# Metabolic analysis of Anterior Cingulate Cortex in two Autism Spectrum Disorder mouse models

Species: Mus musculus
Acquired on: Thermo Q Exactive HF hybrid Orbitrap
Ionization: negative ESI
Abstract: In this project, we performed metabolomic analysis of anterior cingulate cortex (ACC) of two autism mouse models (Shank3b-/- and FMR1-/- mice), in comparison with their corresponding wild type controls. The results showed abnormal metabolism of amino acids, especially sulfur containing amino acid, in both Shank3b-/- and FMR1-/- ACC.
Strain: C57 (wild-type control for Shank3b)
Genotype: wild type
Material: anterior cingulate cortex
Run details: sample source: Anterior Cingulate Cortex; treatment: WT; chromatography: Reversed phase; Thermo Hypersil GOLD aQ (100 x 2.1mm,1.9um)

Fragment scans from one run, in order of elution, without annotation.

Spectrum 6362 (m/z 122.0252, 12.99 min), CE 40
ProductMz | Abund
66.0351 | 30.8
94.0300 | 100.0
122.0250 | 86.0

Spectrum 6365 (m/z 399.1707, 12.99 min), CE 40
ProductMz | Abund
154.9479 | 100.0
172.9583 | 8.7
381.1606 | 3.4
383.1365 | 2.6
399.1716 | 9.7

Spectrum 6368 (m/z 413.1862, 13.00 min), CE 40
ProductMz | Abund
154.9479 | 27.0
168.9636 | 100.0
186.9734 | 11.2
201.0235 | 7.9
302.3067 | 13.6
413.1856 | 8.8

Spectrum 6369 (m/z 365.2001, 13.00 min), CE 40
ProductMz | Abund
50.6329 | 53.0
55.3195 | 54.8
77.6721 | 56.2
83.9458 | 64.6
95.5723 | 82.3
120.9779 | 100.0
139.4065 | 62.2
148.4235 | 63.0
302.3012 | 63.6

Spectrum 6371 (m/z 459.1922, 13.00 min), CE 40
ProductMz | Abund
269.9106 | 85.7
344.1646 | 100.0
396.7917 | 93.2
404.6804 | 81.8

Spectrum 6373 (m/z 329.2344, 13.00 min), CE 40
ProductMz | Abund
59.0138 | 92.4
84.0062 | 39.7
85.8926 | 42.3
91.9211 | 39.8
127.1406 | 40.6
130.0854 | 44.7
139.1125 | 45.6
141.9283 | 54.5
142.9256 | 71.4
153.8720 | 42.7
159.0578 | 42.4
329.2302 | 100.0

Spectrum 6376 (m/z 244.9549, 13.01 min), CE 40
ProductMz | Abund
142.9254 | 100.0
143.9254 | 9.2
144.9235 | 2.4
244.9557 | 51.5

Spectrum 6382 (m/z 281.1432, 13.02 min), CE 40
ProductMz | Abund
96.9602 | 49.1
97.0171 | 7.8
270.7357 | 7.0
281.1438 | 100.0

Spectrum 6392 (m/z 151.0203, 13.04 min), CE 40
ProductMz | Abund
61.0029 | 4.7
118.8990 | 5.9
131.0141 | 100.0
132.0134 | 23.2
136.0174 | 13.6
149.1231 | 5.6
151.0214 | 10.1

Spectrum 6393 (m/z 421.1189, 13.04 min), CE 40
ProductMz | Abund
77.9035 | 19.1
80.9684 | 19.8
97.9962 | 19.1
129.9075 | 22.0
214.9415 | 21.4
237.8710 | 22.2
421.1177 | 100.0

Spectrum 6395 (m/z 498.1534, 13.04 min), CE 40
ProductMz | Abund
54.7651 | 47.7
57.8951 | 48.1
62.3448 | 47.3
88.6153 | 51.1
91.5841 | 52.9
131.7828 | 54.8
205.9878 | 59.0
456.1404 | 100.0

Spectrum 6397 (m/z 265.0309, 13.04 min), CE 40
ProductMz | Abund
52.9608 | 3.8
131.0139 | 15.6
133.0096 | 100.0
142.9252 | 5.8
162.1757 | 4.2
175.1328 | 4.0
221.0238 | 19.0
247.0195 | 9.2
248.7935 | 4.1
265.0325 | 26.9

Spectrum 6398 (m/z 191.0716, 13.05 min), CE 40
ProductMz | Abund
58.9947 | 24.8
59.0141 | 100.0
148.9393 | 41.0
159.0461 | 36.1

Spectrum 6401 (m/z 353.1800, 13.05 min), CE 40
ProductMz | Abund
183.0127 | 41.5
302.2898 | 6.7
334.1474 | 5.1
339.6776 | 4.1
353.1797 | 100.0

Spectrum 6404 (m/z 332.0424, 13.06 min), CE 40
ProductMz | Abund
142.9252 | 98.9
288.0351 | 33.9
289.0314 | 26.3
314.0314 | 68.3
332.0428 | 100.0

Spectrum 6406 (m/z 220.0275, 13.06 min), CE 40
ProductMz | Abund
63.9122 | 1.2
87.0067 | 1.6
88.0062 | 3.7
89.0029 | 7.3
101.1381 | 1.3
117.9286 | 2.9
118.9264 | 2.1
119.9249 | 1.6
136.8460 | 1.2
143.9253 | 4.2
176.0202 | 1.9
202.0164 | 2.6
202.8505 | 2.5
220.0274 | 100.0

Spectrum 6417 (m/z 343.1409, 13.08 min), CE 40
ProductMz | Abund
99.9262 | 36.1
115.9210 | 20.3
141.9290 | 40.4
142.9251 | 77.4
176.8948 | 16.5
177.9031 | 39.2
343.1403 | 100.0

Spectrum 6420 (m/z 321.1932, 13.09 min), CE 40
ProductMz | Abund
74.9910 | 3.6
76.9703 | 45.5
93.0017 | 2.1
94.9809 | 8.6
134.9944 | 4.2
136.9736 | 2.2
149.0098 | 2.0
150.9894 | 8.9
152.9690 | 3.9
287.1511 | 6.1
303.1822 | 44.0
304.1849 | 2.2
305.1621 | 7.7
321.1928 | 100.0

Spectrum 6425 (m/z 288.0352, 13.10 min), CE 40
ProductMz | Abund
50.0235 | 7.3
142.9254 | 9.1
249.0880 | 8.3
288.0359 | 100.0

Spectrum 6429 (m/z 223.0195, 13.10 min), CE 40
ProductMz | Abund
89.0027 | 11.7
179.0130 | 14.8
223.0194 | 100.0

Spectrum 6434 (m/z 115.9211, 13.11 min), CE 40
ProductMz | Abund
99.9261 | 40.6
100.9263 | 1.1
115.9210 | 100.0

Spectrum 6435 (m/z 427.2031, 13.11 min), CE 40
ProductMz | Abund
101.1317 | 47.4
117.1492 | 33.1
168.9627 | 39.1
182.9802 | 39.5
427.2028 | 100.0

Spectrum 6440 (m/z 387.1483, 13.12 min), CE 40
ProductMz | Abund
116.9286 | 100.0
226.8795 | 36.8
343.1423 | 53.0
351.3069 | 35.2
387.1469 | 74.1

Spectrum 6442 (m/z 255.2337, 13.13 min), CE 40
ProductMz | Abund
194.7839 | 0.6
255.2337 | 100.0

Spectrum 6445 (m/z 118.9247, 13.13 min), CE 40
ProductMz | Abund
68.0796 | 0.6
80.0800 | 0.7
99.9261 | 3.3
101.9243 | 3.9
101.9307 | 0.6
118.9246 | 100.0

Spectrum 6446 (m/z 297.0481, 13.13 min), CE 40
ProductMz | Abund
66.0242 | 13.9
149.0100 | 51.5
152.1321 | 13.9
189.9605 | 13.7
191.2398 | 16.4
253.1691 | 13.2
264.9873 | 27.2
297.0483 | 100.0

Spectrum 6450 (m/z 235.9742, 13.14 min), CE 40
ProductMz | Abund
59.0140 | 100.0
191.9844 | 8.1
208.9512 | 3.4
235.9744 | 4.7

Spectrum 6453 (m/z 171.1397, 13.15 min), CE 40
ProductMz | Abund
127.1132 | 12.3
171.1393 | 100.0

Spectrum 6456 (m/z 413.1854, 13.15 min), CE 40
ProductMz | Abund
59.0140 | 10.3
154.9480 | 19.2
155.1163 | 6.2
168.9634 | 100.0
186.9730 | 6.2
198.9646 | 4.9
277.0770 | 5.3
413.1852 | 15.3

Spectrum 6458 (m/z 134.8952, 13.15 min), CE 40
ProductMz | Abund
99.9262 | 5.8
117.9193 | 0.5
127.0239 | 0.5
134.8951 | 100.0
